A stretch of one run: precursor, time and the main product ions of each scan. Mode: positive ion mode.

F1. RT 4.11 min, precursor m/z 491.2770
Ion m/z: 245.143 473.232 475.262 227.145 173.099 473.285 457.254 489.207 489.247 305.160 185.070 393.234 471.250 231.101 141.066 214.064 189.122 200.162 305.069 295.152 239.090 385.120 457.300 474.710 435.303 337.117 409.216 254.156
Relative: 1000 927 787 646 530 530 524 512 500 482 451 445 439 433 415 415 402 402 396 390 378 378 378 372 366 360 360 354

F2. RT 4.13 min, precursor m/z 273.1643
Ion m/z: 217.145 189.111 97.099 125.097 199.133 171.106 153.090 107.084 190.117 171.136 98.106 221.102 172.103 93.072 173.087 183.099 217.112 255.162 245.138 113.057 205.805 257.068 172.137 254.187 228.111 218.147 218.955 98.064
Relative: 1000 908 663 370 309 307 202 178 153 138 107 106 102 97 89 86 77 74 67 66 66 66 63 60 54 53 49 43

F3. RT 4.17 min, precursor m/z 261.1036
Ion m/z: 243.139 197.095 151.048 123.063 151.093 198.098 197.142 244.132 152.057 243.194 244.189 133.039 151.026 214.101 105.085 215.072 198.071 105.014 93.025 195.143 243.014 178.106 141.113 189.083 175.140 178.963 242.134 237.018
Relative: 1000 844 416 409 298 272 263 221 180 160 153 136 129 116 115 107 101 100 98 95 88 86 83 83 82 82 82 80

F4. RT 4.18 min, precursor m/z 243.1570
Ion m/z: 151.078 197.122 123.085 227.080 169.103 183.026 207.129 152.079 95.086 198.132 207.155 215.132 99.069 197.070 199.762
Relative: 1000 561 185 175 150 135 129 123 115 100 90 85 83 69 33

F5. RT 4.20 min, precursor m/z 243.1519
Ion m/z: 151.072 197.122 123.082 151.039 198.110 180.192 137.130 216.137 189.100 179.106 107.077 155.105 197.080 225.141 151.112 170.011 228.252 198.084
Relative: 1000 994 355 304 232 195 183 175 169 160 129 129 129 97 75 52 52 49

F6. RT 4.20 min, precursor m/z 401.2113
Ion m/z: 401.206 385.233 175.090 213.112 125.091 222.116 177.060 177.133 165.047 111.083 215.129 179.070 367.223 157.087 99.085 273.184 85.040 213.074 227.136 171.099 399.243 185.119 257.167 382.193 85.067 132.102 146.153 231.127
Relative: 1000 272 268 229 210 195 189 185 174 163 149 144 140 138 136 136 132 127 127 119 115 113 113 113 110 110 110 108

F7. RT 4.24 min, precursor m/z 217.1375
Ion m/z: 99.077 171.096 171.134 99.042 153.094 153.132 100.084 97.087 101.023 133.929 172.102 111.039 159.089 109.097 207.117 127.108 201.151 217.140
Relative: 1000 490 199 167 93 77 69 63 63 59 59 54 49 42 41 39 33 30

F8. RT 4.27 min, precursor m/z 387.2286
Ion m/z: 387.231 189.106 171.100 125.101 385.259 295.108 209.109 227.097 93.063 125.083 335.234 167.086 207.121 253.145 97.104 157.113 241.142 295.211 267.055 293.205 371.104 385.715 151.116 228.105 172.073 199.089 371.168 185.099
Relative: 1000 284 210 185 156 142 117 112 107 106 101 96 93 93 90 90 90 90 88 88 88 88 85 84 82 82 82 81

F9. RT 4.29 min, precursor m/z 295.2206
Ion m/z: 277.227 278.210 121.099 175.143 179.138 189.117 189.130 231.148 278.180 122.113 165.138 163.161 179.163 279.092 241.164 153.066 135.113 181.166 221.113 99.033 195.117 158.091 149.120 278.158 184.145 276.245 275.187 189.095
Relative: 1000 519 333 313 286 269 218 209 203 201 201 198 192 192 186 183 180 177 177 174 174 171 168 168 162 159 156 153

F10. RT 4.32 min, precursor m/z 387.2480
Ion m/z: 189.099 227.136 369.263 385.218 369.220 311.193 369.201 369.154 295.195 293.197 368.202 315.186 367.215 259.165 101.036 232.091 169.104 322.060 317.259 125.088 149.109 91.031 227.077 159.082 357.093 113.054 286.103 181.043
Relative: 1000 765 605 605 573 563 563 479 446 418 394 375 375 371 347 347 343 343 333 328 328 319 314 305 300 296 296 291

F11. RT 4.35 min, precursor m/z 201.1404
Ion m/z: 201.139 127.109 137.051 145.124 183.134 176.936 145.101 165.130
Relative: 1000 238 130 130 116 108 79 48

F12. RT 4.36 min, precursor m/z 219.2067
Ion m/z: 201.155 127.111 201.075 136.971 163.122 201.107 202.125 121.094 183.093 120.053 219.203 127.074 127.055 75.051 109.143
Relative: 1000 642 220 174 172 145 116 111 111 109 107 102 99 87 46

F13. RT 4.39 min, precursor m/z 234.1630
Ion m/z: 217.129 217.114 218.131 125.091 199.124 217.229 126.091 199.137 199.097 189.079 171.134 97.093 171.102 154.096 153.068 189.107 217.208 218.201 97.108 133.086 217.253 154.118 199.208 135.066 105.065 200.153 215.175 172.092
Relative: 1000 949 249 206 197 191 179 173 129 127 123 111 107 102 90 87 76 76 75 75 72 70 64 62 59 56 55 54

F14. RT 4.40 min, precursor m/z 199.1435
Ion m/z: 125.100 97.105 153.097 135.084 171.141 107.090 171.107 125.023 93.072 125.049 126.105 83.085 107.053 181.124 171.076 135.004 136.088 98.112 172.145 111.086 153.050 109.106 153.032 171.038 117.072 143.109 143.101 97.061
Relative: 1000 571 316 290 240 185 148 122 90 84 59 37 37 37 36 35 34 34 33 33 32 29 29 27 27 23 23 21

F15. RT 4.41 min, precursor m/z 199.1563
Ion m/z: 125.089 97.092 171.129 153.086 97.108 135.089 171.107 153.102 171.079 107.068 83.081 126.087 83.090 143.090 126.119 143.116 93.066 172.121 199.153 135.045 181.120 153.030 93.044 136.078 94.079 109.078 154.108 172.159
Relative: 1000 485 380 348 326 323 321 273 239 210 147 129 127 113 97 95 92 85 83 72 65 63 55 53 43 42 41 41

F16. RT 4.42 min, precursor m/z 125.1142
Ion m/z: 107.089 107.078 97.095
Relative: 1000 704 510

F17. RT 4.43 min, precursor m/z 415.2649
Ion m/z: 227.132 189.078 189.118 125.080 97.099 239.133 107.077 397.214 97.054 171.098 209.130 399.250 208.999 247.068 396.210 413.196 171.045 413.246 186.120 397.250 395.277 377.181 377.253 135.056 285.195 191.113 95.079 374.009
Relative: 1000 734 669 549 507 407 375 363 336 304 257 242 230 230 230 227 221 221 218 215 209 206 206 197 192 189 186 186

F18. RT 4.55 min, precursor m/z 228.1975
Ion m/z: 211.160 165.125 175.148 109.103 211.120 143.097 194.153 95.082 119.083 97.091 210.115 209.099 93.070 175.115 111.113 95.047 193.155 81.068 111.036 191.143 191.098 155.099 209.130 98.101 105.068 151.100 193.120 163.062
Relative: 1000 514 444 439 407 392 378 360 327 322 322 280 276 271 266 257 257 248 248 248 234 229 229 224 224 224 224 220

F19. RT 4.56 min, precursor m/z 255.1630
Ion m/z: 227.125 181.117 93.069 195.137 163.108 191.111 121.101 228.123 109.102 196.133 115.075 191.067 101.043 209.160 228.164 194.863 197.145 141.077 253.177 192.115 247.081 220.140 111.045 125.091 151.066 179.100 193.152 229.128
Relative: 1000 271 206 202 200 167 164 150 118 116 109 98 90 78 78 76 75 73 73 72 72 70 67 67 63 63 63 61

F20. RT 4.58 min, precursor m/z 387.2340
Ion m/z: 189.103 295.168 183.089 306.087 243.064 293.163 372.230 125.087 227.134 331.249 175.115 295.191 293.220 307.143 313.206 183.115 381.262 127.069 372.251 131.084 289.170 126.090 155.096 207.101 257.211 308.081 261.154 231.178
Relative: 1000 323 290 258 251 251 233 222 219 219 211 211 208 201 201 194 190 183 183 179 179 176 176 176 176 176 172 168

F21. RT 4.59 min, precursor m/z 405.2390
Ion m/z: 387.245 369.237 189.125 405.233 245.146 369.260 387.191 313.203 387.157 388.248 295.195 228.136 241.161 313.233 125.087 388.282 227.133 227.157 389.277 369.183 388.219 389.241 227.083 403.144 371.273 389.310 369.159 217.127
Relative: 1000 353 338 302 292 292 247 238 174 170 146 133 128 117 115 115 114 101 99 98 97 96 92 92 90 89 88 85

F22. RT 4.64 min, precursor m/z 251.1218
Ion m/z: 251.122 175.106 235.165 235.128 211.130 217.194 119.083 229.059 169.132 234.192 107.085 154.166
Relative: 1000 97 96 83 82 81 75 68 64 61 51 25

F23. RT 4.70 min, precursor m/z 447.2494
Ion m/z: 429.247 241.144 227.128 259.153 245.134 430.261 393.092 447.245 242.148 185.116 260.151 411.250 176.046 411.206 203.131 228.126 155.103 337.037 163.079 264.116 143.110 431.263 386.229 181.056 395.239 149.063 429.181 250.139
Relative: 1000 705 609 488 311 241 221 211 179 130 127 125 120 117 107 99 98 96 93 92 91 89 86 85 85 84 84 81

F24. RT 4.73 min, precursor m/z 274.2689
Ion m/z: 256.270 102.088 131.080 212.250 230.260 200.156 229.137 256.176 172.169 255.153 227.153 123.080 99.061 270.997 257.203 239.156 177.155 257.311
Relative: 1000 833 689 689 689 678 656 656 611 544 511 500 489 489 433 389 367 233

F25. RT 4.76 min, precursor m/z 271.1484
Ion m/z: 243.133 225.097 225.115 161.083 207.118 179.099 253.130 177.127 226.106 95.080 190.071 226.092 254.270 269.197 196.127 153.082 227.126 137.063 103.045 235.197 211.205 253.224 137.142 213.134 171.042 253.155 180.102 242.155
Relative: 1000 878 648 478 478 437 411 304 285 256 256 252 244 237 233 230 219 207 200 200 196 196 193 193 189 189 182 178

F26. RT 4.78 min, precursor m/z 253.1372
Ion m/z: 253.138 235.163 123.070 125.066 195.146 219.151 211.069 225.103 235.082 237.186 153.052 181.163 247.082 201.032 235.121 90.987 225.129 97.097
Relative: 1000 88 72 57 56 55 47 46 41 37 32 29 29 22 18 15 14 11

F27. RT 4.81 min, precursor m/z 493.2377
Ion m/z: 491.289 303.181 249.105 454.329 473.269 250.119 457.250 241.112 473.229 119.094 245.139 227.125 491.235 274.176 267.114 130.075 317.161 459.277 223.135 275.132 165.124 259.156 97.102 244.079 189.156 151.075 209.115 324.208
Relative: 1000 972 932 687 682 625 619 585 574 557 460 449 443 420 409 403 398 386 381 375 369 352 347 347 341 329 329 329

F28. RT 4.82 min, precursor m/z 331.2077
Ion m/z: 189.109 313.195 125.095 171.095 190.108 143.100 313.242 107.081 218.141 277.194 165.111 185.115 226.207 189.070 279.192 295.239 123.115 317.188 279.233 129.080 174.989 295.204 113.110 215.112 271.110 270.167 314.192 97.103
Relative: 1000 981 283 281 218 176 109 104 92 91 87 81 80 78 77 73 72 66 65 63 62 62 60 58 57 56 55 54

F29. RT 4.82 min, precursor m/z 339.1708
Ion m/z: 297.102 169.044 94.075 219.124 293.198 265.141 223.136 337.127 84.088 249.154 296.056 151.068 293.136 337.158 319.094 337.097 125.099 213.082 277.192 337.219 337.065 293.157 302.178 321.236 147.086 231.086 149.130 279.200
Relative: 1000 898 852 830 693 681 659 659 579 579 568 545 545 523 500 500 489 489 489 432 397 386 386 386 375 375 352 341

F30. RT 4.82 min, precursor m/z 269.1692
Ion m/z: 223.130 223.105 174.098 97.106 211.208 197.159 99.084 225.135 233.183 83.050 173.135 251.184 122.015 219.203 177.119 230.230 247.100 217.168 161.061 181.133 229.237 267.178 226.134 165.180 256.149
Relative: 1000 324 299 291 287 270 250 238 221 209 205 201 197 176 172 172 168 164 156 152 152 152 148 139 139

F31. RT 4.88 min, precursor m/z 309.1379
Ion m/z: 162.075 277.116 161.064 235.073 275.201 131.047 235.093 249.089 185.093 187.097 267.101 105.072 293.213 177.115 172.069 171.088 137.065 307.185 133.046 213.128 213.079 267.120 291.177 291.219 281.169 146.095 133.066 289.159
Relative: 1000 658 593 593 532 527 527 497 482 477 412 402 387 372 362 352 342 342 337 332 317 312 312 312 301 296 291 291

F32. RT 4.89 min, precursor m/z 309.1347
Ion m/z: 161.052 277.120 235.093 147.036 137.056 185.095 162.063 175.084 161.081 163.089 255.089 249.124 254.097 147.070 186.094 293.231 99.067 229.091 183.098 133.067 123.078 131.083 208.100 307.185 281.102 183.060 207.112 180.090
Relative: 1000 429 405 387 369 369 339 283 274 259 259 253 238 232 220 220 217 214 205 202 190 190 185 185 182 179 179 176

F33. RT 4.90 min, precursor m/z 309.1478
Ion m/z: 235.072 277.117 273.223 229.082 249.098 293.202 289.188 185.079 307.211 235.131 255.127 293.174 161.045 163.057 185.092 255.022 133.060 163.128 192.102 165.062 173.072 186.075 221.166 231.128 159.099 161.076 259.076 109.079
Relative: 1000 850 647 625 610 545 508 481 471 460 449 444 428 417 417 417 401 401 396 380 374 369 364 364 348 337 337 332

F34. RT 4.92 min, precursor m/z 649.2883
Ion m/z: 217.107 173.080 155.071 389.173 605.288 218.108 199.094 261.132 433.194 606.277 165.087 647.377 234.106 111.043 265.209 634.292 613.370 221.082 227.130 328.141 109.102 325.190 499.159 163.107 219.138 647.317 573.259 192.105
Relative: 1000 515 429 177 150 114 103 86 84 80 80 72 55 48 47 47 47 46 43 42 41 40 39 39 39 38 37 36

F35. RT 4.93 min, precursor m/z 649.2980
Ion m/z: 649.307 155.069 173.082 217.106 261.134 606.281 433.211 434.219 389.175 561.258 227.131 605.283 156.073 345.154 337.239 646.343 646.396 218.102 458.315 174.083 477.303 647.351 327.047 611.373 647.253 279.179 401.250 274.169
Relative: 1000 179 173 169 50 45 43 42 40 31 31 27 22 21 21 21 20 19 17 17 17 17 16 16 16 16 16 15

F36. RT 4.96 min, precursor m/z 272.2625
Ion m/z: 254.258 254.229 255.243 224.227 224.255 255.293 236.239 253.141 255.124 134.090 93.079 97.048 121.113 217.140 127.063 151.073 227.050 211.118 125.085 253.208 189.127 197.163 225.231 237.174 179.114 149.138 234.201 199.119
Relative: 1000 661 191 103 101 73 67 63 62 60 59 57 52 52 50 50 50 49 48 48 46 45 44 43 42 41 38 37

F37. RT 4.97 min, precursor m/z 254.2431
Ion m/z: 181.162 95.084 227.105 236.233 235.131 224.241 225.224 219.204 133.093 123.040 209.158 191.187 212.963 163.075 213.006 237.184 134.962
Relative: 1000 894 880 840 787 720 693 667 653 640 520 507 507 480 467 467 240

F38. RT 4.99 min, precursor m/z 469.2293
Ion m/z: 469.234 467.228 281.125 183.096 267.098 245.128 113.058 211.087 225.115 455.297 467.282 161.093 217.141 315.128 157.074 328.092 300.128 387.188 195.098 450.282 287.137 467.329 252.127 209.141 167.966 215.089 151.066 236.116
Relative: 1000 97 79 61 59 53 52 45 44 44 41 39 35 35 33 32 30 30 30 30 29 29 28 28 27 27 27 26

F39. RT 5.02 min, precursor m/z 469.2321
Ion m/z: 467.259 267.116 449.262 255.158 239.127 114.090 217.149 99.084 163.109 151.074 449.297 295.154 185.090 335.184 275.116 165.135 181.127 409.266 343.174 410.233 303.126 221.124 307.182 167.113 296.093 281.132 297.116 163.152
Relative: 1000 467 463 379 321 310 296 288 274 263 259 255 252 252 244 237 234 223 219 219 215 212 212 204 197 193 193 190

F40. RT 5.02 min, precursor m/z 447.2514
Ion m/z: 245.138 429.248 231.123 273.170 259.153 227.126 213.111 430.240 445.269 171.100 413.263 203.124 445.229 97.101 217.146 241.153 343.152 189.083 123.083 157.118 183.061 384.200 211.095 232.128 253.100 111.086 315.126 383.205
Relative: 1000 991 787 656 643 641 623 436 316 292 269 222 206 185 181 163 146 140 125 123 123 122 118 116 114 110 110 108

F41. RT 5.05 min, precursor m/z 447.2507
Ion m/z: 429.247 430.249 231.120 227.127 273.167 213.109 259.155 245.138 217.143 157.084 214.115 246.145 232.127 228.134 139.074 97.105 431.283 175.090 95.046 383.203 95.083 445.258 430.324 125.097 126.095 189.108 445.234 261.146
Relative: 1000 525 502 463 451 346 299 290 145 133 102 94 89 83 80 71 69 66 63 62 61 59 58 58 57 57 56 54

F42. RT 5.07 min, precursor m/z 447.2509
Ion m/z: 227.129 429.252 245.142 231.122 259.152 430.259 213.107 125.096 189.120 203.132 171.103 445.257 265.176 383.208 126.099 273.150 217.139 261.152 176.094 217.111 273.187 151.116 99.078 303.139 133.096 275.246 431.261 91.040
Relative: 1000 958 521 415 400 301 293 233 222 154 141 140 110 103 96 95 91 77 76 76 74 72 70 66 65 65 64 61

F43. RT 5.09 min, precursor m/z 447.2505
Ion m/z: 429.246 213.112 430.255 231.121 273.170 227.131 383.201 217.138 203.128 189.108 245.137 228.136 429.198 401.221 97.099 111.080 214.108 125.095 218.146 274.183 274.167 139.077 259.158 430.323 157.082 246.139 359.291 172.107
Relative: 1000 640 395 316 300 280 138 135 121 101 97 81 78 74 73 71 65 59 56 55 55 51 48 48 47 45 45 44

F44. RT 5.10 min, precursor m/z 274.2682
Ion m/z: 256.261 257.264 211.204 255.206 226.254 137.095 149.099 239.165 161.137 170.160 99.043 131.085 257.213 256.161 171.109 216.148 241.091 230.163 238.246 217.141 211.140 191.193 247.054 215.132
Relative: 1000 231 144 131 114 112 110 105 100 97 88 86 85 81 75 75 68 63 61 54 53 47 47 37

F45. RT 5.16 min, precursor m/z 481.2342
Ion m/z: 481.239 239.136 479.295 464.246 227.121 277.190 461.282 192.080 263.161 371.205 466.260 167.033 465.196 479.248 187.144 444.353 235.128 311.088 401.252 214.134 223.091 293.182 301.078 171.098 211.133 318.216 161.133 165.094
Relative: 1000 83 80 66 57 57 52 51 49 49 46 46 46 46 44 44 43 43 42 41 40 40 40 39 39 39 38 38

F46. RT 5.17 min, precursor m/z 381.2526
Ion m/z: 379.240 109.067 193.122 275.039 379.216 233.059 296.142 158.106 275.154 99.044 195.145 315.171 170.109 223.094 289.108 245.141 361.206 318.213 254.082 371.200 211.023 177.062 323.252 362.225 347.198 78.001
Relative: 1000 764 529 500 479 443 407 400 393 357 357 350 343 343 343 314 307 257 250 250 229 214 214 200 193 129

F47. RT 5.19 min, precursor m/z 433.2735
Ion m/z: 415.268 217.144 273.168 416.271 171.101 189.114 274.168 97.099 125.098 369.236 227.128 387.237 199.130 275.180 181.122 171.140 195.104 388.244 228.134 79.055 126.102 155.095 218.139 371.220 431.223 233.156 245.145 155.110
Relative: 1000 498 461 384 207 137 130 106 103 99 98 82 71 62 61 57 54 51 50 50 47 47 43 43 42 42 42 41

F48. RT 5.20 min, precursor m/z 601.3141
Ion m/z: 227.128 583.318 413.217 171.094 584.306 397.217 395.211 187.077 245.144 398.223 371.270 295.149 273.069 121.099 443.258 581.343 366.196 599.375 189.103 143.107 151.111 318.156 229.044 251.106 356.177 580.324 241.132 362.212
Relative: 1000 692 584 448 321 308 203 182 175 164 160 156 144 136 131 129 127 127 123 120 118 116 110 110 110 110 109 109

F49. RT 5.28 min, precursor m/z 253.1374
Ion m/z: 253.139 237.184 137.060 206.121 137.096 219.174 109.108 125.089 208.834 165.164 195.142 247.089 207.094 123.041 125.124 196.070
Relative: 1000 117 113 83 79 76 71 71 71 65 57 57 49 48 45 38

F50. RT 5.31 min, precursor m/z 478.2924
Ion m/z: 443.266 227.128 245.138 444.270 217.145 273.168 228.128 171.100 171.140 397.227 125.095 189.113 461.280 223.137 117.078 462.285 349.210 201.131 183.098 444.208 445.277 199.127 246.140 167.071 231.164 217.115 227.057 97.098
Relative: 1000 993 512 382 354 333 304 267 227 209 155 148 147 109 107 105 104 98 94 90 90 83 83 80 77 76 76 75

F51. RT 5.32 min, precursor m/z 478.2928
Ion m/z: 443.263 227.128 245.135 273.167 461.283 229.126 125.096 153.085 397.222 444.268 274.170 217.145 228.130 461.324 443.177 199.134 271.081 291.174 97.098 460.266 277.212 187.115 166.049 173.126 189.102 327.239 394.176 172.102
Relative: 1000 586 489 344 189 142 138 129 129 127 121 118 117 110 107 106 105 105 102 102 101 96 95 89 84 84 84 83

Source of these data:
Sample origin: Mus musculus
MS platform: maXis
Preparation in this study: Mouse samples and SA113 culture extracts (EtOAc/CHCl3 or MeOH) analysed by LC-MS on a maXis qTOF instrument.
Group: G1
Dataset: Staphylococcus aureus SA113 - Mice atopic dermatitis experiments
